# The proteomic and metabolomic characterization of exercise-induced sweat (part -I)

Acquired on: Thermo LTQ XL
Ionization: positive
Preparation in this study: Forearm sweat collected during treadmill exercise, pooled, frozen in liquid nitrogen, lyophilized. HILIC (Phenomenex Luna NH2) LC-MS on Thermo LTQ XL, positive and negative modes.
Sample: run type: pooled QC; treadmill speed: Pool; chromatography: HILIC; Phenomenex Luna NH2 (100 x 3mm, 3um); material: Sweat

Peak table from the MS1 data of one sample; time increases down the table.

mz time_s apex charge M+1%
87.091 3 1.3e5 - -
90.055 5 7.4e4 - -
186.871 9 1.4e5 - -
90.055 10 9.6e4 - -
86.096 13 1.4e5 - -
87.091 13 1.3e5 - -
75.099 13 9.4e4 - -
90.091 14 1.2e5 - -
186.858 16 1.2e5 - -
86.096 16 1.1e5 - -
217.104 17 1.4e5 - -
124.087 17 1.4e5 - -
87.091 18 1.3e5 - -
86.096 20 1.0e5 - -
409.150 21 9.4e4 - -
72.081 22 8.1e4 - -
87.091 23 1.0e5 - -
73.076 24 1.0e5 - -
87.091 27 1.1e5 - -
86.096 27 9.4e4 - -
83.060 28 9.4e4 - -
186.880 29 1.2e5 - -
72.080 29 1.0e5 - -
273.168 30 1.3e5 - -
186.857 30 1.1e5 - -
186.892 37 1.2e5 - -
185.128 40 1.4e5 - -
79.021 43 1.0e5 - -
291.143 44 1.3e5 - -
291.141 45 1.4e5 - -
122.042 46 1.3e5 - -
87.091 49 1.3e5 - -
495.234 49 1.2e5 - -
261.131 50 1.3e5 - -
86.096 50 9.3e4 - -
186.865 53 1.4e5 - -
90.055 55 1.1e5 - -
186.881 55 1.4e5 - -
87.092 55 1.1e5 - -
268.197 55 1.3e5 - -
139.050 58 1.1e5 - -
83.060 59 1.2e5 - -
90.055 59 1.2e5 - -
124.087 60 1.0e5 - -
409.147 62 1.4e5 - -
239.148 63 1.3e5 - -
72.081 63 1.1e5 - -
86.096 63 1.4e5 - -
90.055 64 9.3e4 - -
124.087 64 1.1e5 - -
141.054 65 1.4e5 - -
121.039 67 1.4e5 - -
86.096 68 1.2e5 - -
115.069 68 9.8e4 - -
255.221 70 1.2e5 - -
86.096 74 8.7e4 - -
181.037 80 1.4e5 - -
86.096 80 1.2e5 - -
287.044 80 1.3e5 - -
186.870 82 1.3e5 - -
283.050 82 1.4e5 - -
90.055 83 1.0e5 - -
90.055 88 1.2e5 - -
186.869 89 1.3e5 - -
217.105 90 1.3e5 - -
87.091 90 1.0e5 - -
72.080 91 1.1e5 - -
87.092 94 9.1e4 - -
72.081 98 9.3e4 - -
186.856 100 1.1e5 - -
186.887 101 1.3e5 - -
124.087 101 1.2e5 - -
261.131 102 8.6e4 - -
134.117 103 1.2e5 - -
75.100 103 8.6e4 - -
124.087 106 1.3e5 - -
409.150 107 1.2e5 - -
246.170 108 1.2e5 - -
73.076 113 9.9e4 - -
87.092 114 1.1e5 - -
86.096 114 1.0e5 - -
90.054 114 8.4e4 - -
273.167 114 1.1e5 - -
83.060 117 1.2e5 - -
86.096 118 1.1e5 - -
87.092 119 1.1e5 - -
124.086 119 1.1e5 - -
72.081 119 1.2e5 - -
83.060 122 1.1e5 - -
124.087 123 1.4e5 - -
124.087 127 1.2e5 - -
87.091 128 1.4e5 - -
90.055 128 9.9e4 - -
273.168 129 1.3e5 - -
86.096 130 1.1e5 - -
72.080 130 8.9e4 - -
73.076 132 8.9e4 - -
86.096 132 1.4e5 - -
273.167 132 1.1e5 - -
261.130 132 9.9e4 - -
186.881 134 1.3e5 - -
124.087 134 1.1e5 - -
143.048 135 1.1e5 - -
75.100 138 9.9e4 - -
124.087 139 1.3e5 - -
86.096 140 1.3e5 - -
124.087 142 1.3e5 - -
76.075 143 1.4e5 - -
86.096 143 1.2e5 - -
186.866 144 1.3e5 - -
87.092 144 1.2e5 - -
90.055 146 8.6e4 - -
87.091 147 1.1e5 - -
124.087 149 1.2e5 - -
86.096 150 1.2e5 - -
124.087 153 1.3e5 - -
72.080 154 9.4e4 - -
73.076 158 1.1e5 - -
61.039 162 1.2e5 - -
70.065 163 1.3e5 - -
72.080 164 1.0e5 - -
90.091 170 1.3e5 - -
130.050 173 1.1e5 - -
409.152 173 1.4e5 - -
83.060 177 9.4e4 - -
90.055 178 1.1e5 - -
90.091 178 9.9e4 - -
186.861 184 1.3e5 - -
73.076 190 1.2e5 - -
90.055 191 9.8e4 - -
124.086 192 1.2e5 - -
273.167 194 9.7e4 - -
273.168 196 8.4e4 - -
90.055 196 1.0e5 - -
124.087 196 9.3e4 - -
87.091 197 1.2e5 - -
73.076 198 1.1e5 - -
166.085 198 1.2e5 - -
90.091 199 1.3e5 - -
62.060 199 1.0e5 - -
124.087 200 1.1e5 - -
90.091 202 1.1e5 - -
87.092 204 1.0e5 - -
90.091 206 1.3e5 - -
61.039 208 9.8e4 - -
186.864 209 1.4e5 - -
90.054 209 1.1e5 - -
90.091 210 1.3e5 - -
87.092 210 1.1e5 - -
176.113 211 1.4e5 - -
90.055 211 1.3e5 - -
186.871 213 1.3e5 - -
61.039 213 9.3e4 - -
90.091 214 9.7e4 - -
87.091 214 9.1e4 - -
90.055 218 9.7e4 - -
90.091 219 1.1e5 - -
176.114 219 1.3e5 - -
195.122 224 1.3e5 - -
233.078 224 1.2e5 - -
186.856 225 1.0e5 - -
233.079 229 1.1e5 - -
79.982 230 9.4e4 - -
112.895 231 1.2e5 - -
233.078 232 1.3e5 - -
90.091 232 1.2e5 - -
90.091 234 1.3e5 - -
86.096 234 1.2e5 - -
156.071 236 1.3e5 - -
72.080 239 1.0e5 - -
124.086 240 8.6e4 - -
90.055 241 8.8e4 - -
112.895 242 9.6e4 - -
83.060 243 7.7e4 - -
124.086 243 1.2e5 - -
90.091 245 1.0e5 - -
186.880 246 1.3e5 - -
72.080 246 1.0e5 - -
90.054 247 1.2e5 - -
79.996 249 1.1e5 - -
80.987 249 9.9e4 - -
268.020 250 1.2e5 - -
86.096 251 1.4e5 - -
90.091 251 1.1e5 - -
105.042 252 1.3e5 - -
183.084 252 1.3e5 - -
80.986 254 8.1e4 - -
206.885 255 1.3e5 - -
183.086 256 9.4e4 - -
86.096 256 1.4e5 - -
105.042 256 1.2e5 - -
72.081 257 1.4e5 - -
73.076 259 1.2e5 - -
195.123 259 1.1e5 - -
124.087 259 1.1e5 - -
90.091 259 1.0e5 - -
86.096 261 1.1e5 - -
124.086 264 1.2e5 - -
139.049 265 9.3e4 - -
90.091 266 1.1e5 - -
